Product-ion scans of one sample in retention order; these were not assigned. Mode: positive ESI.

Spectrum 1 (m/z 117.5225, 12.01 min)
112.954:100 76.931:77

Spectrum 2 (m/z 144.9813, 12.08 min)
144.980:60 135.963:6 121.966:100 120.104:5 119.964:7 117.959:19 98.950:7 85.038:8

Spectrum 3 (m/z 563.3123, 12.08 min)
563.314:100 560.548:14 405.193:13 404.192:33 403.189:98 352.794:12 336.130:13 335.122:93 334.114:98 320.097:14 319.095:13 178.059:17 145.022:27 116.018:11

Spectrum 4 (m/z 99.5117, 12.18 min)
97.008:100 88.006:45 74.937:47

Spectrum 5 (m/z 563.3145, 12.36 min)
563.312:100 516.502:3 516.148:3 446.704:2 445.215:2 405.203:4 404.184:4 403.184:37 403.123:3 402.163:2 362.749:3 353.189:2 310.312:4 281.909:2

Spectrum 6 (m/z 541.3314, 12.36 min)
541.329:62 475.977:4 382.208:47 381.208:100 381.162:6 354.223:5 353.209:12 339.161:18 339.081:4 327.144:4 325.144:8 283.094:7

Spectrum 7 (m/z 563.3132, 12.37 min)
563.311:100 560.312:5 405.195:6 404.190:7 403.191:37 403.117:5 352.827:4 320.859:3 310.312:6 282.272:6 216.015:4 167.006:3 140.065:3 80.947:3

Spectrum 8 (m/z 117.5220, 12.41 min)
96.008:69 92.948:100 74.936:49

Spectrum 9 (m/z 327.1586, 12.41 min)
285.116:37 279.901:54 271.096:38 267.067:24 263.885:52 262.888:23 261.896:100 259.092:24 255.062:31 251.904:25 241.042:28 240.875:23 183.085:31 158.966:52

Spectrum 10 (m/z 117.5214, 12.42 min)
116.019:50 92.941:71 76.935:100

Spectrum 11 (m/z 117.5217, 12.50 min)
76.933:100 76.038:54 75.936:49

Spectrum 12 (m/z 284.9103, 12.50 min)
279.910:29 261.895:100 256.889:16 246.901:13 243.879:15 240.864:20 235.905:17 235.890:14 233.896:28 228.896:20 215.889:28 210.887:14 175.095:13 116.971:20

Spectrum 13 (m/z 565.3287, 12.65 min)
565.327:100 563.368:6 544.490:3 465.689:3 342.821:3 323.087:3 323.059:3 300.019:3 299.312:3 282.291:3 226.944:3 190.904:3 185.038:4 184.855:3

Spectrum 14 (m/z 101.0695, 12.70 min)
101.069:100 98.006:13 97.007:7

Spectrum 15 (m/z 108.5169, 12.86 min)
108.514:100 97.012:68 95.512:37 86.471:98

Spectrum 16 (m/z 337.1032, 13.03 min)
337.103:100 335.300:9 335.174:5 289.882:6 270.955:13 252.867:6 242.834:8 212.863:5 191.899:6 190.899:5 170.969:7 158.968:9 123.114:10 83.083:7

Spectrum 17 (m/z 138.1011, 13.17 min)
138.100:100 132.960:6 127.165:13 126.968:7 119.958:11 116.970:12 107.852:17

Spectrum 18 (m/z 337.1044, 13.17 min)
337.102:100 335.299:6 335.257:6 335.206:8 335.128:8 288.841:7 218.916:8 209.146:7 184.896:7 171.148:8 167.919:8 157.100:8 128.096:9 97.063:8

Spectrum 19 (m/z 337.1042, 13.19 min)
337.104:100 319.809:9 315.033:8 280.131:8 266.985:10 202.918:10 200.957:10 200.075:7 190.896:13 186.102:7 184.899:9 177.837:13 90.979:9 80.948:10

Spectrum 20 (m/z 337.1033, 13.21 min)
337.105:100 334.050:13 291.892:8 288.879:7 271.998:9 260.160:6 252.144:7 200.925:6 191.184:7 163.150:8 162.911:9 153.168:8 152.063:10 145.102:8

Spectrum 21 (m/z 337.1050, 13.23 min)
337.104:100 335.122:7 335.014:5 324.724:6 321.304:6 262.902:6 200.881:6 190.900:12 160.914:7 148.129:6 147.089:6 140.065:9 110.975:7 83.085:8

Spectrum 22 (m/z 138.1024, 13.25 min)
121.044:100 116.971:69

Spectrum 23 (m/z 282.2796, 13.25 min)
282.282:100 280.244:10 279.898:9 261.888:20 259.911:11 256.891:15 240.273:46 239.150:11 233.902:14 228.891:11 170.185:12 97.101:19 93.964:18 83.083:12

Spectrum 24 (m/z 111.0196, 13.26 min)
109.019:13 107.012:12 106.013:38 102.893:8 100.011:12 98.006:38 97.009:100 96.922:6 89.004:12 88.004:52 83.997:5 82.050:6

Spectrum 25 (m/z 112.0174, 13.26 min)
110.016:21 109.024:7 108.010:6 107.009:20 106.014:100 100.988:12 100.010:19 98.007:58 97.009:92 88.999:27 88.005:51 86.060:6 80.998:7 79.997:10

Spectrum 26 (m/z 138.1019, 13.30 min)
138.100:100 120.042:4 116.968:9

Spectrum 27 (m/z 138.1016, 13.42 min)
138.100:100 122.083:6 121.037:9 116.969:9 80.950:7

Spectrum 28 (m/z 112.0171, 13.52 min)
112.017:27 110.015:47 109.018:88 107.999:25 107.012:51 106.013:87 100.008:25 98.006:71 97.008:90 89.000:38 88.062:29 88.003:100 87.975:24 82.048:28

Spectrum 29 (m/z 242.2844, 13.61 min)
242.288:100 228.090:7 215.050:9 202.105:8 200.115:8 199.223:6 198.214:7 160.086:19 159.046:7 134.068:8 133.873:11 125.091:11 123.092:9 90.981:11

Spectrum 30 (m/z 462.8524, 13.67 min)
460.298:8 453.757:7 422.800:7 319.045:11 291.943:9 244.877:8 227.941:8 226.951:100 182.893:11 177.110:9 158.963:32 132.037:7 90.978:18 80.949:7

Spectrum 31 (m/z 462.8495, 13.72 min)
460.186:13 441.324:9 406.172:11 404.825:9 326.878:15 230.921:8 226.949:100 223.093:10 200.965:8 159.950:9 158.962:55 138.994:8 115.965:12 90.976:30

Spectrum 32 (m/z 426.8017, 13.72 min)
424.451:52 417.236:15 358.929:12 357.137:11 344.945:13 276.233:11 226.956:14 226.937:11 208.915:13 185.890:13 132.985:13 106.963:10 90.977:100 80.946:14

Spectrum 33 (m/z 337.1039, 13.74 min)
337.108:100 311.845:7 294.112:13 293.980:9 239.017:9 226.987:8 221.119:13 218.929:10 208.862:13 204.003:9 203.881:7 165.085:8 82.942:6 80.946:13

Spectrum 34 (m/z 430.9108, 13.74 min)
429.283:12 419.387:12 389.392:14 340.997:11 332.857:10 294.934:9 269.961:11 227.946:9 226.950:100 220.859:9 183.917:9 158.963:41 132.986:11 90.975:38

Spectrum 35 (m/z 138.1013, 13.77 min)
138.126:6 138.101:100 138.073:6 137.980:6 137.104:57 137.069:6

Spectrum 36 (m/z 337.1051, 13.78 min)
337.105:100 322.790:8 293.061:7 270.907:3 254.138:6 218.923:7 192.060:10 190.907:10 132.991:16 82.943:6

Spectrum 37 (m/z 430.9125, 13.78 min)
429.328:7 429.277:10 428.322:6 428.229:7 382.965:6 302.975:7 294.943:10 226.951:100 184.890:6 182.894:7 177.060:8 159.165:6 158.963:11 90.976:30

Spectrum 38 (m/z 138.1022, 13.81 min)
138.100:100 121.089:10 120.085:10 111.057:9 80.949:8

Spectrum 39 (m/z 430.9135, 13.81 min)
429.327:16 429.273:9 428.839:10 428.214:8 362.912:9 344.691:12 296.993:11 294.941:17 266.857:9 244.929:9 226.950:100 206.877:9 158.964:42 90.973:40

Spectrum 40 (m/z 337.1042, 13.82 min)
337.106:100 300.811:10 296.875:7 272.988:6 256.161:5 226.947:5 224.020:8 221.972:7 203.036:5 201.030:6 184.884:6 167.922:6 165.920:7 165.136:5

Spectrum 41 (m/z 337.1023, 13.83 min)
337.101:100 335.221:12 319.921:6 296.943:7 290.960:6 288.889:5 268.960:6 233.124:6 224.879:10 200.102:9 191.901:7 190.967:6 175.007:15 80.946:9

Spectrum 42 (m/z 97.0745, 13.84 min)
97.074:100 96.967:6

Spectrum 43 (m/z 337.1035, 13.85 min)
337.104:100 335.201:7 321.280:11 296.864:8 292.883:9 253.876:7 242.092:7 191.895:7 190.903:8 190.877:8 135.019:9 124.076:9 90.976:7 80.948:11

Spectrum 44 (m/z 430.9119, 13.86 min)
428.227:6 294.975:9 256.821:6 240.926:8 227.954:12 226.951:100 216.930:8 192.947:11 189.083:6 184.889:9 170.028:6 163.040:8 158.963:34 90.977:6

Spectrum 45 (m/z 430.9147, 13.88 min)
429.321:12 428.235:15 413.824:8 390.281:9 386.759:8 369.993:11 294.938:13 252.871:9 226.950:100 158.966:30 156.995:13 127.010:8 96.920:9 90.975:39

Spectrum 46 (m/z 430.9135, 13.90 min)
429.276:11 362.934:14 361.236:15 346.946:11 300.893:12 296.870:18 294.940:12 276.868:10 263.005:11 252.883:12 226.953:100 203.116:11 158.963:33 90.975:48

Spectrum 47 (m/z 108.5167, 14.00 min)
108.518:100 98.945:28

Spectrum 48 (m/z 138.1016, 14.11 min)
138.100:100 123.062:10 118.968:6 109.068:15 108.082:13 97.076:14 96.054:13 80.948:9 80.051:6

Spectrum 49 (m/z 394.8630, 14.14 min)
393.204:13 337.094:7 329.019:8 267.122:7 257.086:7 226.950:100 226.897:7 200.027:7 181.057:10 158.962:38 157.025:8 152.951:6 145.097:7 90.975:35

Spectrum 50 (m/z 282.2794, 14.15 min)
282.276:100 261.904:10 256.154:8 241.141:6 241.087:7 240.265:21 239.019:6 231.895:8 216.918:23 187.094:8 184.892:5 136.095:8 90.976:7 80.947:29

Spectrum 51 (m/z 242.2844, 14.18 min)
242.287:100 221.006:7 203.006:7 189.053:8 188.088:10 184.881:8 175.957:7 172.109:9 143.972:7 142.161:8 135.984:7 115.965:8 107.967:23 85.100:17

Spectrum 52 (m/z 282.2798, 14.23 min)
282.284:100 240.269:21 238.891:8 228.891:7 223.099:7 216.922:35 214.991:12 203.059:9 184.889:8 151.147:9 149.120:7 127.092:7 115.963:9 97.099:10

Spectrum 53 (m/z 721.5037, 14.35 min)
721.509:47 719.461:6 686.435:10 685.434:100 607.401:6 597.489:6 576.509:7 575.513:6 551.329:14 519.300:6 311.930:6 216.918:10 148.996:7 90.977:6

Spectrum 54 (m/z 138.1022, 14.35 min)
138.101:100 123.052:4 122.086:7 121.077:5 98.071:7 97.075:6 97.041:4 96.056:6 80.946:4

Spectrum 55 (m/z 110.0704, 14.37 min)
110.069:100 97.014:14 88.002:8

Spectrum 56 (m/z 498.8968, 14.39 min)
496.917:11 432.975:12 430.916:17 372.993:10 362.912:30 294.930:10 226.951:100 175.982:14 158.962:66 158.032:12 135.119:11 107.968:38 90.976:43 89.065:12

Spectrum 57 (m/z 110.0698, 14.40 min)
110.070:100 108.064:8 107.894:3 106.016:29 97.010:10

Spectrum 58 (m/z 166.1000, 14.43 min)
166.099:100 148.086:15 138.075:13 137.106:12 126.044:8 125.084:51 124.087:46 118.951:9

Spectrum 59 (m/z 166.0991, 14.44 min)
166.101:100 150.068:12 149.074:12 148.081:37 126.093:23 125.082:25 125.016:9 124.086:78 123.085:12 83.061:10

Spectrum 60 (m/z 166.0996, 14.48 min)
166.097:100 149.082:11 148.087:56 138.106:15 131.964:11 125.081:32 125.031:12 124.085:54 124.049:20 109.033:22 107.060:18

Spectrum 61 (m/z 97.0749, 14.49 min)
97.075:100 81.710:8

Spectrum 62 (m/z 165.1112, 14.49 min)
165.115:100 151.086:15 149.080:18 136.047:11 125.085:25 124.085:42 109.074:12 83.061:12 80.946:12

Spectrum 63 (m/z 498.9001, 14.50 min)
430.920:10 369.893:5 364.928:5 362.922:37 296.000:5 250.950:8 243.949:5 240.918:6 235.137:6 226.951:100 226.908:5 184.884:10 158.964:33 90.977:22

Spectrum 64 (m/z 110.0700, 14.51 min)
110.070:100 108.085:7 106.015:13 97.009:8 87.004:4

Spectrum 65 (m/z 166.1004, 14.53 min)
166.101:100 149.083:15 148.088:17 126.098:11 126.077:6 125.083:28 124.082:17 124.058:5 120.080:8 96.919:8 84.041:12 83.058:17

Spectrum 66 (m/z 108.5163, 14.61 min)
98.954:100

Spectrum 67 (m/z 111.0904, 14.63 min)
111.090:100 109.018:4 107.012:18 106.014:31 104.094:5 100.013:13 98.008:11 97.009:74 89.002:4 88.004:29 87.981:5 83.997:3

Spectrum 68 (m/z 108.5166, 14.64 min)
99.944:49 97.008:57 96.010:100

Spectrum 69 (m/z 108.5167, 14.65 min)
100.014:9 98.013:100 97.008:20 96.008:8 89.927:7 89.000:12 88.003:17

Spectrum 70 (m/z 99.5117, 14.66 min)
98.007:26 97.009:100 92.948:6 89.002:6 88.004:29 87.984:5

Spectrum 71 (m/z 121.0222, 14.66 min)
118.966:45 116.950:16 115.964:34 114.983:20 113.964:61 112.964:37 112.018:100 106.014:35 98.006:31 97.030:29 78.929:25 77.931:26

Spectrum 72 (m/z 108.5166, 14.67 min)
106.019:14 98.012:100 97.006:10 96.009:39 89.009:5 87.004:57

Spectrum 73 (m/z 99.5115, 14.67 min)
98.007:14 97.008:100 89.000:6 88.024:5 88.003:37 87.002:4

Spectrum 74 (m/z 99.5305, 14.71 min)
98.008:8 97.032:7 97.009:100 96.103:4 96.010:32 90.948:14 89.001:6 88.025:17 88.004:25 87.004:60 79.019:4 78.985:7

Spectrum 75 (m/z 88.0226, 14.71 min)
86.006:100 77.985:37

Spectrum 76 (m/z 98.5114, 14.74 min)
97.010:8 96.008:100 90.945:6 87.004:95 86.004:5

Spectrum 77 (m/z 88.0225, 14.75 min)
86.005:100 77.997:14 77.000:7

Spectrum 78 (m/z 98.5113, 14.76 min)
97.009:7 96.009:100 95.012:5 90.947:4 88.023:5 87.004:84 86.006:5 77.997:10

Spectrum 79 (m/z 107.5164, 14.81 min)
104.004:13 98.013:13 97.953:9 96.012:32 95.009:63 88.944:12 86.999:13 86.003:100 85.953:6 85.915:9

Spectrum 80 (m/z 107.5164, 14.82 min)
98.952:14 98.017:19 97.951:16 97.005:17 96.011:18 95.011:81 94.997:19 94.987:15 88.936:16 88.024:14 87.003:34 86.005:100 79.020:19 77.999:16

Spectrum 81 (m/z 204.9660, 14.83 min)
192.038:100 189.058:20 187.957:17 186.957:45 185.061:28 183.030:22 181.032:21 177.081:18 172.027:66 170.037:17 169.026:17 160.017:67 138.997:17 114.972:27

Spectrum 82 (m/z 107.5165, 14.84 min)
105.096:16 104.036:35 99.952:14 99.012:11 98.013:27 97.951:7 97.026:9 95.009:67 87.003:22 86.004:100 80.990:10 75.005:11

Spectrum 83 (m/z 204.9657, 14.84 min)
202.038:18 192.038:86 186.950:30 185.060:25 172.026:100 169.022:34 163.937:19 163.031:24 162.954:17 160.016:19 157.063:22 146.963:32 128.952:25 114.971:20

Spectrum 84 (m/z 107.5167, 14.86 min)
97.948:19 97.008:81 96.010:20 95.011:100 90.949:20 88.954:16 86.006:82

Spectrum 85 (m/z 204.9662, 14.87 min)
204.969:38 195.990:12 193.052:26 192.039:100 187.067:12 186.955:28 185.058:25 181.030:24 172.024:73 163.939:13 160.020:25 158.027:16 148.976:14 128.012:13

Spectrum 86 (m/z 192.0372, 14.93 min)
192.038:100 190.173:33 190.034:33 187.928:29 186.937:39 170.975:30 168.028:48 167.955:31 158.967:29 153.135:34 146.970:33 144.986:27 143.971:32 133.041:29

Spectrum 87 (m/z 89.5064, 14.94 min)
87.004:100

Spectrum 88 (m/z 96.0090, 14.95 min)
96.008:84 88.949:4 87.058:6 87.004:100

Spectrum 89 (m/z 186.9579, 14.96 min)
181.951:100 163.941:61 161.967:23 136.952:25 135.944:45 128.949:63 119.950:55 118.942:54 117.978:28 114.970:41 107.950:24 105.934:26 97.970:31 90.943:26

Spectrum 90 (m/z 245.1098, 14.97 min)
243.099:68 227.924:10 210.245:10 200.047:12 189.056:100 185.062:18 185.005:11 173.058:15 171.080:19 148.045:11 131.045:39 103.059:15 103.043:13 102.044:12

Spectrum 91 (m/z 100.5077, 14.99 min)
97.011:5 96.009:33 90.946:8 87.004:100 79.019:4

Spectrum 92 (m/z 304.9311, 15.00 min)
298.881:12 286.913:13 281.892:19 281.879:18 281.066:12 276.895:18 274.046:16 265.900:21 263.904:100 261.903:12 253.875:25 238.885:12 237.912:12 138.958:14

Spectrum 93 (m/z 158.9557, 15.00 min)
153.959:50 146.959:22 141.956:45 135.944:35 134.983:12 129.953:18 128.949:100 125.957:13 125.938:11 125.003:27 114.971:92 113.961:15 107.948:15 106.989:22

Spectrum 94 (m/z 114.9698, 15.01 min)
108.958:5 105.939:5 102.941:9 101.941:7 100.943:12 99.006:5 92.946:4 91.950:13 91.000:7 90.947:100 88.949:7

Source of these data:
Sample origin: Citrus sinensis
Instrument: maXis 4G
Preparation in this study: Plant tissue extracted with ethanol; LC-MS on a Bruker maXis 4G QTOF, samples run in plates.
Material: Roots
Hlb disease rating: 5
Strain: Valencia
Health: Sick
Genotype: rootstock: Swingle
Dataset: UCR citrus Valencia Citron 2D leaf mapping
